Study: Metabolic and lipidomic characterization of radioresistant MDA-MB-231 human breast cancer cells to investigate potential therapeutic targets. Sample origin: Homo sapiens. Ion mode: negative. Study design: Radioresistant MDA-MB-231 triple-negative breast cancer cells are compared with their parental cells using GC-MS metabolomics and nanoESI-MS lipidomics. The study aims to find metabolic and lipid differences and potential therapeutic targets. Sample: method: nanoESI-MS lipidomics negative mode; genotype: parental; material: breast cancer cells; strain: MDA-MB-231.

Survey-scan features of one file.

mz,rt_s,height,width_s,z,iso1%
511.0,40,4.4e3,12,-,-
589.1,40,3.7e3,6,-,-
718.8,40,2.9e3,1,-,-
806.5,40,2.9e3,6,-,-
576.4,40,2.9e3,3,-,-
617.4,40,2.6e3,5,-,-
1066.9,40,2.2e3,14,-,-
641.1,40,2.1e3,16,-,-
509.0,40,4.8e3,6,-,-
789.4,40,4.5e3,6,-,-
568.4,40,4.4e3,2,-,-
758.1,40,3.8e3,1,-,-
591.0,40,3.8e3,3,-,-
775.6,40,3.4e3,13,1,75
552.2,40,3.2e3,6,-,-
569.2,40,2.8e3,7,-,-
598.0,40,2.7e3,5,-,-
626.3,40,2.6e3,7,-,-
1038.6,40,2.5e3,9,-,-
766.6,40,2.3e3,9,-,-
1040.8,40,2.2e3,1,-,-
648.2,40,2.1e3,14,-,-
623.8,40,1.9e3,6,-,-
785.2,40,4.7e3,3,-,-
835.6,40,4.3e3,7,-,-
614.1,40,3.5e3,14,-,-
809.3,40,3.4e3,19,-,-
809.8,40,3.1e3,13,-,-
810.7,40,2.7e3,11,-,-
806.3,40,2.5e3,7,-,-
633.3,40,2.4e3,3,-,-
624.2,40,2.3e3,11,-,-
838.5,40,2.2e3,9,1,58
749.4,40,2.0e3,2,-,-
593.5,41,4.4e3,3,-,-
784.2,41,4.0e3,12,-,-
580.3,41,4.0e3,1,-,-
808.5,41,3.7e3,4,1,80
834.5,41,3.2e3,6,-,-
598.3,41,2.6e3,14,-,-
838.6,41,2.4e3,7,1,53
722.6,41,2.2e3,6,-,-
761.3,41,4.2e3,11,-,-
596.8,41,4.1e3,3,-,-
618.0,41,2.9e3,5,-,-
833.1,41,2.2e3,8,-,-
1039.7,41,2.1e3,6,-,-
1067.8,41,2.0e3,6,-,-
608.4,41,5.0e3,1,-,-
789.0,41,4.5e3,2,-,-
560.3,41,4.5e3,6,-,-
576.2,41,3.7e3,7,-,-
832.0,41,2.4e3,7,-,-
746.6,41,2.3e3,6,-,-
539.8,41,3.1e3,7,-,-
1040.6,41,2.9e3,3,-,-
552.4,41,2.8e3,1,-,-
642.2,41,2.5e3,8,1,50
512.2,41,2.1e3,5,-,-
804.5,41,2.1e3,2,-,-
722.7,41,2.0e3,2,-,-
627.2,41,2.0e3,7,-,-
595.3,41,4.9e3,8,-,-
550.2,41,4.1e3,9,-,-
810.3,41,2.6e3,15,-,-
745.6,41,2.5e3,2,-,-
532.9,41,2.0e3,1,-,-
561.8,41,5.1e3,5,-,-
591.1,41,3.2e3,8,-,-
550.5,41,2.5e3,3,-,-
750.6,41,2.4e3,6,-,-
622.2,41,1.9e3,10,-,-
612.0,41,4.4e3,13,-,-
591.7,41,2.7e3,5,-,-
579.2,41,2.7e3,1,-,-
773.7,41,2.6e3,3,-,-
575.7,41,2.2e3,2,-,-
634.1,41,2.0e3,10,-,-
631.6,41,1.9e3,5,-,-
864.7,41,3.4e3,6,-,-
775.8,41,2.5e3,3,-,-
508.3,41,2.4e3,8,-,-
597.7,41,2.2e3,2,-,-
630.6,41,2.1e3,1,-,-
784.2,42,3.1e3,16,-,-
1012.5,42,2.2e3,7,-,-
507.2,42,2.0e3,10,-,-
837.4,42,1.9e3,2,-,-
578.1,42,4.8e3,10,-,-
566.8,42,3.8e3,2,-,-
749.6,42,2.2e3,6,-,-
808.3,42,3.6e3,1,-,-
577.0,42,2.6e3,5,-,-
762.1,42,2.1e3,2,-,-
636.2,42,1.9e3,9,-,-
861.5,42,3.9e3,4,-,-
773.5,42,2.2e3,13,-,-
811.6,42,2.8e3,8,-,-
836.8,42,2.7e3,1,-,-
720.7,42,2.0e3,6,-,-
1064.0,42,2.0e3,13,-,-
641.8,42,1.9e3,3,-,-
861.8,42,2.8e3,4,1,41
863.7,42,4.9e3,8,-,-
596.2,42,4.6e3,5,1,62
762.1,42,3.1e3,12,-,-
622.7,42,2.6e3,9,-,-
641.1,42,2.4e3,8,-,-
613.8,42,2.4e3,2,-,-
863.6,42,5.2e3,4,-,-
509.4,42,4.2e3,2,-,-
784.8,42,3.0e3,3,-,-
511.5,42,3.0e3,2,-,-
630.4,42,2.2e3,3,-,-
1039.7,42,2.2e3,6,-,-
649.2,42,1.9e3,8,-,-
592.2,43,4.4e3,8,-,-
836.5,43,3.4e3,9,1,66
633.3,43,2.3e3,4,-,-
615.8,43,4.6e3,3,-,-
719.6,43,2.3e3,9,-,-
1064.6,43,1.9e3,7,-,-
643.1,43,1.9e3,9,-,-
593.6,43,5.2e3,4,-,-
568.2,43,4.7e3,3,-,-
578.2,43,4.7e3,3,-,-
888.7,43,3.7e3,5,-,-
537.9,43,3.2e3,2,-,-
812.4,43,2.1e3,11,-,-
857.6,43,1.9e3,4,-,-
560.7,43,4.6e3,1,-,-
580.3,43,4.0e3,5,-,-
805.5,43,3.4e3,8,-,-
633.2,43,2.6e3,2,-,-
890.7,43,2.0e3,4,-,-
538.3,43,4.3e3,2,-,-
591.9,43,3.3e3,2,-,-
791.5,43,2.4e3,7,1,78
1012.7,43,2.2e3,4,1,70
886.6,43,4.6e3,3,-,-
583.0,43,4.6e3,1,-,-
549.2,43,3.2e3,13,-,-
776.6,43,2.9e3,3,1,74
626.3,43,2.7e3,6,-,-
883.7,43,2.6e3,4,1,43
1065.9,43,2.5e3,6,-,-
617.6,43,2.4e3,2,-,-
589.5,43,2.3e3,1,-,-
641.9,43,2.0e3,2,-,-
834.5,43,2.9e3,9,-,-
577.2,43,2.7e3,9,-,-
762.5,43,2.5e3,3,-,-
1040.8,43,2.2e3,2,-,-
804.4,43,1.9e3,2,-,-
774.8,44,2.0e3,2,-,-
789.9,44,3.5e3,2,-,-
579.7,44,2.6e3,5,-,-
599.3,44,2.2e3,6,-,-
635.1,44,2.0e3,10,-,-
758.0,44,3.7e3,7,-,-
722.6,44,2.3e3,6,-,-
620.2,44,1.9e3,1,-,-
609.5,44,5.0e3,6,-,-
560.2,44,4.6e3,13,-,-
613.0,44,3.9e3,3,-,-
578.4,44,3.8e3,1,-,-
540.1,44,2.8e3,10,-,-
834.9,44,2.7e3,4,-,-
834.3,44,2.2e3,1,-,-
808.5,44,3.8e3,9,-,-
577.7,44,2.9e3,1,-,-
611.5,44,2.8e3,1,-,-
888.7,44,3.9e3,3,-,-
618.2,44,2.9e3,6,-,-
833.9,44,2.4e3,7,-,-
805.1,44,2.3e3,3,-,-
1062.8,44,2.1e3,6,-,-
590.4,44,3.0e3,1,-,-
614.1,44,3.0e3,5,-,-
533.1,44,2.6e3,9,-,-
1064.6,44,2.6e3,3,-,-
626.2,44,2.3e3,9,-,-
592.8,44,2.1e3,6,-,-
778.6,44,2.1e3,4,-,-
616.1,45,4.9e3,11,1,60
609.8,45,4.5e3,2,-,-
558.5,45,4.1e3,3,-,-
783.7,45,2.3e3,4,-,-
1062.5,45,2.1e3,2,-,-
534.5,45,4.8e3,2,-,-
863.4,45,3.3e3,2,-,-
508.5,45,2.8e3,1,-,-
606.5,45,2.5e3,1,-,-
624.4,45,2.4e3,12,-,-
1038.5,45,2.3e3,9,-,-
636.4,45,2.3e3,11,-,-
623.9,45,2.2e3,4,-,-
589.6,45,2.0e3,2,-,-
557.3,45,3.6e3,3,-,-
594.9,45,3.4e3,2,-,-
774.6,45,2.3e3,7,-,-
648.3,45,2.2e3,7,-,-
579.5,45,2.1e3,1,-,-
616.3,45,4.0e3,1,-,-
538.5,45,3.9e3,2,-,-
615.0,45,2.2e3,1,-,-
642.1,45,1.9e3,6,-,-
567.3,45,4.3e3,3,-,-
539.4,45,3.8e3,1,-,-
889.6,45,3.1e3,6,-,-
550.3,45,2.8e3,1,1,51
595.8,45,2.7e3,1,-,-
595.5,45,3.9e3,3,-,-
588.7,45,3.5e3,1,-,-
560.2,45,3.0e3,1,-,-
600.3,45,2.8e3,2,-,-
580.9,45,2.7e3,4,-,-
722.7,45,2.4e3,5,-,-
1040.0,45,2.1e3,4,-,-
580.3,45,3.7e3,10,-,-
819.5,45,2.9e3,5,-,-
1066.7,45,2.6e3,5,-,-
578.8,45,2.5e3,2,-,-
832.1,45,2.1e3,6,-,-
804.5,45,2.0e3,9,-,-
1068.7,45,1.9e3,7,-,-
759.6,45,4.4e3,7,-,-
568.1,45,4.4e3,3,-,-
588.3,45,3.7e3,2,-,-
758.4,45,3.5e3,4,-,-
776.6,45,2.8e3,5,1,64
533.3,45,2.7e3,1,-,-
634.2,45,2.5e3,13,-,-
792.5,45,2.1e3,6,-,-
575.3,45,2.0e3,2,-,-
511.8,45,1.9e3,3,-,-
807.5,46,5.0e3,8,1,73
592.1,46,4.3e3,5,-,-
886.6,46,4.2e3,3,-,-
789.4,46,3.8e3,9,-,-
508.7,46,3.3e3,1,-,-
790.4,46,3.3e3,6,-,-
593.5,46,3.2e3,2,-,-
569.3,46,3.2e3,4,-,-
640.1,46,3.2e3,8,-,-
759.2,46,3.0e3,3,-,-
590.4,46,2.6e3,1,-,-
623.1,46,2.4e3,2,-,-
812.5,46,2.0e3,5,1,75
721.6,46,1.9e3,6,-,-
538.2,46,5.1e3,8,-,-
511.3,46,4.8e3,7,-,-
576.1,46,3.4e3,4,-,-
551.2,46,3.3e3,6,-,-
591.1,46,3.0e3,10,-,-
719.6,46,2.5e3,7,-,-
567.8,46,2.3e3,1,-,-
554.3,46,2.1e3,3,-,-
913.6,46,2.0e3,3,-,-
832.7,46,1.9e3,4,-,-
582.4,46,4.9e3,7,-,-
816.5,46,2.1e3,6,-,-
548.8,46,1.9e3,5,-,-
588.1,46,4.4e3,9,-,-
615.9,46,4.0e3,3,-,-
818.5,46,3.9e3,7,-,-
836.7,46,3.5e3,6,-,-
539.8,46,3.4e3,1,-,-
558.3,46,3.2e3,4,-,-
809.9,46,3.1e3,9,-,-
580.0,46,3.1e3,6,-,-
567.6,46,2.7e3,1,-,-
576.5,46,2.6e3,1,-,-
552.4,46,2.2e3,1,-,-
863.8,46,4.8e3,3,-,-
612.6,46,4.7e3,23,-,-
534.3,46,3.6e3,4,-,-
758.1,46,3.6e3,2,-,-
831.5,46,3.1e3,9,1,63
614.0,46,3.1e3,6,-,-
834.5,46,3.0e3,3,-,-
888.6,46,3.0e3,2,-,-
1036.6,46,1.9e3,6,-,-
748.7,46,4.8e3,5,1,46
600.2,46,2.8e3,7,-,-
818.7,46,2.6e3,2,-,-
1062.5,46,1.9e3,17,-,-
838.5,46,1.9e3,5,-,-
589.8,46,4.0e3,4,-,-
861.6,46,3.5e3,3,-,-
551.2,46,3.2e3,13,-,-
783.6,46,2.5e3,3,-,-
860.6,46,2.4e3,7,-,-
1014.7,46,2.1e3,4,1,64
1066.8,46,2.1e3,5,1,79
1069.3,46,1.9e3,2,-,-
844.6,46,1.9e3,2,-,-
807.7,47,4.8e3,4,-,-
607.0,47,4.3e3,12,-,-
576.2,47,3.4e3,2,-,-
594.9,47,3.2e3,1,-,-
540.3,47,2.7e3,3,-,-
863.3,47,2.5e3,2,-,-
750.6,47,2.1e3,4,-,-
757.9,47,3.5e3,8,-,-
580.8,47,3.0e3,7,-,-
746.7,47,2.6e3,2,-,-
1065.3,47,2.3e3,19,-,-
883.7,47,2.2e3,3,-,-
619.9,47,2.2e3,2,-,-
1086.4,47,1.9e3,5,-,-
833.6,47,2.9e3,4,-,-
837.6,47,2.0e3,7,-,-
732.4,47,2.0e3,10,-,-
1036.7,47,1.9e3,1,-,-
589.0,47,3.2e3,8,-,-
630.3,47,2.7e3,6,-,-
607.5,47,2.4e3,4,-,-
812.6,47,1.9e3,1,1,78
789.8,47,3.6e3,1,-,-
861.8,47,2.7e3,2,1,58
617.3,47,2.6e3,4,-,-
631.1,47,2.4e3,15,-,-
746.6,47,2.1e3,5,-,-
578.7,47,1.9e3,1,-,-
742.6,47,1.9e3,1,-,-
718.7,47,3.8e3,5,1,45
835.8,47,3.7e3,1,-,-
864.7,47,2.6e3,5,-,-
640.1,47,2.5e3,7,-,-
656.2,47,2.1e3,6,-,-
721.6,47,2.0e3,6,-,-
635.0,47,2.0e3,5,-,-
596.2,47,4.6e3,4,1,59
592.1,47,4.2e3,7,-,-
540.2,47,2.9e3,3,-,-
804.5,47,2.8e3,4,-,-
889.7,47,2.8e3,5,-,-
618.1,47,2.7e3,6,-,-
888.7,47,2.7e3,2,-,-
819.5,47,2.7e3,5,1,59
534.1,47,2.6e3,2,-,-
862.7,47,2.4e3,6,-,-
783.8,47,2.3e3,2,-,-
1041.6,47,1.9e3,8,-,-
582.9,47,5.2e3,5,-,-
582.7,47,5.0e3,2,-,-
612.7,47,3.6e3,3,-,-
597.3,47,3.0e3,5,-,-
550.7,47,2.8e3,3,-,-
556.3,47,2.4e3,4,-,-
599.2,47,2.0e3,6,-,-
537.9,48,4.2e3,5,-,-
579.2,48,2.8e3,16,-,-
633.0,48,2.7e3,12,-,-
539.1,48,4.7e3,5,-,-
582.1,48,3.7e3,7,-,-
568.2,48,4.4e3,5,-,-
549.6,48,2.5e3,1,-,-
622.1,48,1.9e3,4,-,-
632.7,48,2.2e3,4,-,-
624.1,48,2.1e3,2,1,57
553.3,48,1.9e3,3,-,-
648.2,48,1.9e3,5,-,-
787.8,48,5.1e3,3,-,-
784.1,48,3.1e3,5,-,-
750.6,48,1.9e3,3,-,-
609.6,48,4.0e3,2,-,-
567.1,48,3.5e3,3,-,-
550.4,48,2.8e3,2,-,-
864.9,48,2.1e3,1,-,-
638.1,48,2.0e3,12,-,-
511.3,49,3.8e3,2,-,-
759.3,49,3.4e3,9,-,-
550.9,49,3.0e3,4,-,-
512.1,49,2.2e3,11,-,-
596.9,49,2.2e3,3,-,-
835.2,49,2.1e3,1,-,-
508.5,49,3.3e3,2,-,-
484.2,49,2.0e3,1,-,-
632.6,49,2.7e3,20,-,-
1038.4,49,2.3e3,5,-,-
617.8,49,2.0e3,1,-,-
750.7,49,1.9e3,2,-,-
598.1,49,3.3e3,10,-,-
623.5,49,2.2e3,15,-,-
617.0,49,2.9e3,4,-,-
597.1,49,2.8e3,11,-,-
806.9,49,2.8e3,2,-,-
632.2,49,2.4e3,2,-,-
834.6,49,2.2e3,5,-,-
538.2,49,4.7e3,4,-,-
616.4,49,3.0e3,2,-,-
1040.6,49,2.6e3,6,1,60
1065.5,49,2.1e3,4,-,-
807.9,49,5.1e3,20,-,-
787.4,49,3.9e3,1,-,-
538.6,49,3.4e3,1,-,-
623.0,49,2.0e3,1,-,-
590.3,49,4.4e3,7,-,-
